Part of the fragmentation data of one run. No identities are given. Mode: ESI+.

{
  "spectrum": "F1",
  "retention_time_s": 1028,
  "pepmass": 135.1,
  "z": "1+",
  "peaks": [[100.9, 216], [103.1, 1000], [104.4, 121], [105.0, 605], [113.6, 121], [113.6, 120], [118.7, 129], [118.9, 375], [127.9, 292], [131.2, 108], [132.0, 136]]
}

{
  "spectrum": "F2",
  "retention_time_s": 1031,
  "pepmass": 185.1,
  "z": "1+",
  "peaks": [[101.0, 1000], [101.1, 56], [102.9, 470], [121.0, 244], [142.9, 68], [150.7, 41]]
}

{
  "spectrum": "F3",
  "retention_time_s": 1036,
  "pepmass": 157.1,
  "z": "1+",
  "peaks": [[101.0, 513], [103.0, 243], [104.5, 73], [107.1, 77], [109.0, 433], [109.3, 87], [120.9, 1000], [122.4, 81], [145.2, 119], [149.6, 73], [157.1, 135]]
}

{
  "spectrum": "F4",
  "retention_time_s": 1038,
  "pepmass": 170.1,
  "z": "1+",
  "peaks": [[102.0, 558], [103.0, 1000], [103.1, 50], [111.0, 194], [113.0, 58], [119.0, 110], [130.4, 52], [131.0, 88], [131.8, 272], [136.4, 53], [142.9, 69], [154.8, 59], [157.0, 76]]
}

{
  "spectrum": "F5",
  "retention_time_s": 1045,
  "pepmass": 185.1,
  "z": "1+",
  "peaks": [[101.0, 1000], [102.0, 94], [102.1, 66], [102.9, 42], [103.0, 53], [105.1, 54], [121.9, 118], [122.9, 96], [126.9, 64], [133.0, 54], [140.9, 102], [142.9, 98], [182.9, 41]]
}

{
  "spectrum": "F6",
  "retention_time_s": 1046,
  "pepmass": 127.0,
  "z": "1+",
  "peaks": [[102.9, 93], [103.6, 1000], [103.7, 75], [123.0, 87], [123.1, 65], [124.6, 61], [127.3, 77]]
}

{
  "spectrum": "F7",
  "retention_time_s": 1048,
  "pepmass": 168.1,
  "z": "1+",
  "peaks": [[100.4, 103], [102.0, 605], [103.0, 369], [104.4, 114], [109.0, 148], [109.0, 145], [110.2, 103], [111.1, 279], [119.9, 196], [122.9, 1000], [125.0, 396], [134.0, 489], [143.8, 116], [152.0, 238], [155.4, 114]]
}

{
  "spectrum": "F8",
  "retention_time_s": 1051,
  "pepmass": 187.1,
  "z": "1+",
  "peaks": [[101.0, 1000], [101.0, 52], [102.0, 126], [103.0, 276], [112.0, 69], [113.0, 113], [117.1, 134], [118.1, 81], [121.0, 155]]
}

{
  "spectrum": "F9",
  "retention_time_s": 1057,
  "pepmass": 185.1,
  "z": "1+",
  "peaks": [[100.7, 77], [101.0, 1000], [102.0, 366], [102.9, 348], [104.1, 70], [105.0, 59], [107.0, 55], [111.4, 67], [119.1, 75], [121.0, 198], [127.9, 72], [133.0, 148], [142.9, 80], [145.9, 108], [157.9, 121]]
}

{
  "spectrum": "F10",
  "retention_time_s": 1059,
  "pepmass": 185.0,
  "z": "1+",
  "peaks": [[101.0, 1000], [102.9, 152], [104.9, 202], [105.0, 62], [107.0, 73], [115.9, 114], [126.9, 149], [142.0, 90], [178.9, 96]]
}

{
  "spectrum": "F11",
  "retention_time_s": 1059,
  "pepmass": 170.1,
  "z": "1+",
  "peaks": [[102.0, 323], [103.0, 791], [104.1, 79], [107.2, 194], [108.1, 1000], [115.1, 585], [115.8, 250], [124.0, 710], [129.0, 381], [129.2, 120], [139.6, 129], [148.9, 249], [150.0, 168], [150.5, 93], [156.1, 387]]
}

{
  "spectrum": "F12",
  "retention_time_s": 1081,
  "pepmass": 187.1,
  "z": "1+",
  "peaks": [[101.0, 1000], [101.3, 55], [102.0, 77], [103.0, 391], [107.0, 143], [110.9, 90], [117.0, 57], [119.9, 91], [122.9, 49], [125.0, 82], [126.9, 51], [127.0, 132], [129.0, 132], [131.9, 102], [133.0, 67], [139.3, 82], [144.9, 135], [160.9, 90]]
}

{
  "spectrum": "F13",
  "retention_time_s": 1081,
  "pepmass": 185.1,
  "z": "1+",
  "peaks": [[101.0, 1000], [102.9, 114], [104.9, 107], [106.1, 109], [144.9, 91], [155.9, 48], [176.9, 64]]
}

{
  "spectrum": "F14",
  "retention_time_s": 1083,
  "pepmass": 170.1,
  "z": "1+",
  "peaks": [[101.0, 182], [102.6, 82], [103.0, 754], [103.0, 148], [105.4, 123], [106.7, 125], [107.0, 66], [110.0, 1000], [110.0, 239], [121.0, 321], [129.0, 132], [130.0, 651], [140.9, 255], [158.5, 134], [168.3, 66]]
}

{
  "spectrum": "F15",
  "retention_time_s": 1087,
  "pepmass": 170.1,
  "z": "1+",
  "peaks": [[104.0, 250], [105.0, 1000], [106.5, 154], [107.0, 248], [108.8, 101], [109.1, 574], [110.2, 142], [110.3, 94], [114.1, 359], [119.0, 102], [121.0, 241], [122.0, 109], [123.9, 123], [133.5, 109], [135.1, 146], [140.9, 290], [166.1, 435]]
}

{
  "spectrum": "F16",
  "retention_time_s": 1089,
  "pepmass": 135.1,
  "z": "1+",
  "peaks": [[101.2, 104], [106.9, 142], [107.1, 105], [108.1, 1000], [112.1, 104], [119.8, 100], [120.1, 240], [123.5, 130], [130.5, 101]]
}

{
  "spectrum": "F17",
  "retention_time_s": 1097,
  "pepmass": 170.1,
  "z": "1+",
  "peaks": [[101.6, 79], [103.0, 1000], [103.0, 99], [104.1, 84], [106.0, 570], [107.0, 233], [108.1, 88], [109.2, 72], [116.9, 185], [130.0, 161], [130.2, 71], [140.4, 78], [142.9, 398], [153.6, 79]]
}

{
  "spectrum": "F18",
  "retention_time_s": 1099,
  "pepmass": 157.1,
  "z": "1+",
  "peaks": [[105.0, 1000], [110.2, 104], [120.5, 88], [122.9, 414], [123.0, 286], [124.6, 108], [125.2, 105], [132.9, 123], [142.9, 104], [147.0, 88]]
}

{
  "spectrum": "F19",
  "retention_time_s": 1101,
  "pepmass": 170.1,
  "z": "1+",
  "peaks": [[101.0, 374], [101.1, 81], [102.9, 1000], [104.9, 118], [118.9, 726], [122.0, 143], [122.1, 105], [123.7, 527], [123.7, 97], [125.4, 97], [126.9, 368], [133.9, 167], [139.6, 105], [142.6, 87], [145.1, 77], [153.1, 381], [160.4, 79], [162.9, 219]]
}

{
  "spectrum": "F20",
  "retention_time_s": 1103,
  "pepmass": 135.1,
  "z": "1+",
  "peaks": [[100.9, 510], [103.1, 1000], [103.1, 84], [103.2, 77], [107.8, 92], [108.1, 380], [120.1, 191], [123.7, 99]]
}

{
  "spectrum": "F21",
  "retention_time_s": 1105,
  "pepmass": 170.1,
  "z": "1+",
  "peaks": [[100.1, 221], [101.0, 865], [102.0, 190], [106.4, 89], [109.6, 79], [117.1, 71], [126.9, 1000], [130.7, 127], [135.8, 79], [138.0, 75]]
}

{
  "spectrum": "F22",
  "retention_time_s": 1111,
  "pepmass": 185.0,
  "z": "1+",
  "peaks": [[101.0, 1000], [102.0, 149], [104.0, 108], [122.9, 68], [142.9, 48], [146.9, 54], [156.1, 57]]
}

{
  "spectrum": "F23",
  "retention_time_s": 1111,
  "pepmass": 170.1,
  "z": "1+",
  "peaks": [[100.6, 95], [100.9, 628], [101.5, 87], [103.0, 1000], [112.0, 177], [113.5, 83], [120.7, 83], [121.8, 90], [127.8, 83], [135.7, 86], [137.2, 79], [142.9, 322], [156.7, 76]]
}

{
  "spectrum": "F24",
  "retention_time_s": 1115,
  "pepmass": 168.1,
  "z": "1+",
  "peaks": [[102.0, 510], [102.9, 289], [103.4, 266], [107.5, 252], [108.0, 746], [110.4, 274], [112.9, 546], [116.6, 363], [122.9, 321], [130.4, 223], [131.0, 227], [137.0, 819], [142.0, 289], [142.9, 385], [145.7, 223], [148.7, 343], [155.9, 1000]]
}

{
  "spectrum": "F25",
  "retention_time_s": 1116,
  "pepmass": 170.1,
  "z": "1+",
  "peaks": [[104.0, 1000], [107.0, 360], [110.0, 233], [120.7, 95], [134.9, 103], [140.2, 95], [141.2, 96], [142.2, 103], [143.9, 150], [144.0, 534], [160.9, 486], [168.5, 72]]
}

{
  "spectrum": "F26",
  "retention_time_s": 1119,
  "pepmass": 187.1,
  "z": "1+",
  "peaks": [[100.0, 250], [101.0, 1000], [101.7, 42], [102.0, 227], [103.0, 250], [104.9, 45], [108.9, 64], [115.0, 187], [129.0, 54], [130.0, 50], [131.0, 57], [135.0, 149], [161.9, 47]]
}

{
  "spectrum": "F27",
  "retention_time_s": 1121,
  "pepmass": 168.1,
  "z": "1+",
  "peaks": [[104.4, 124], [105.0, 297], [109.1, 136], [120.9, 240], [123.0, 705], [123.2, 115], [128.1, 107], [134.9, 212], [141.9, 1000], [143.9, 125], [144.7, 108], [146.9, 328], [147.0, 105], [156.9, 115], [157.9, 114], [161.3, 99]]
}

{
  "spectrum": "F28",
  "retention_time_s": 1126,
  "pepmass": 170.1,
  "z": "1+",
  "peaks": [[101.0, 1000], [101.6, 123], [101.9, 71], [103.0, 385], [105.0, 63], [108.0, 126], [117.0, 189], [119.8, 82], [129.1, 304], [136.7, 73], [142.9, 171], [143.0, 100], [143.4, 79], [149.8, 110], [151.4, 64], [157.5, 61], [159.3, 58]]
}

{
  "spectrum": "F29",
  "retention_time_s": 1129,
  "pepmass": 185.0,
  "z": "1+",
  "peaks": [[101.0, 1000], [102.9, 61], [103.9, 44], [104.9, 101], [121.0, 91], [142.9, 56], [180.9, 50]]
}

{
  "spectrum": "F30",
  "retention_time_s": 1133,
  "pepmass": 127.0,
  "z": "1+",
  "peaks": [[101.9, 172], [109.2, 78], [118.4, 79], [118.7, 95], [123.0, 1000]]
}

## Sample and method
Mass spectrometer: 6530 QTOF/MS
Sample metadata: run type: blank
Data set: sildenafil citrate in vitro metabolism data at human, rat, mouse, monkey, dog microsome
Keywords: sildenafil, liver microsome, metabolite, metabolism
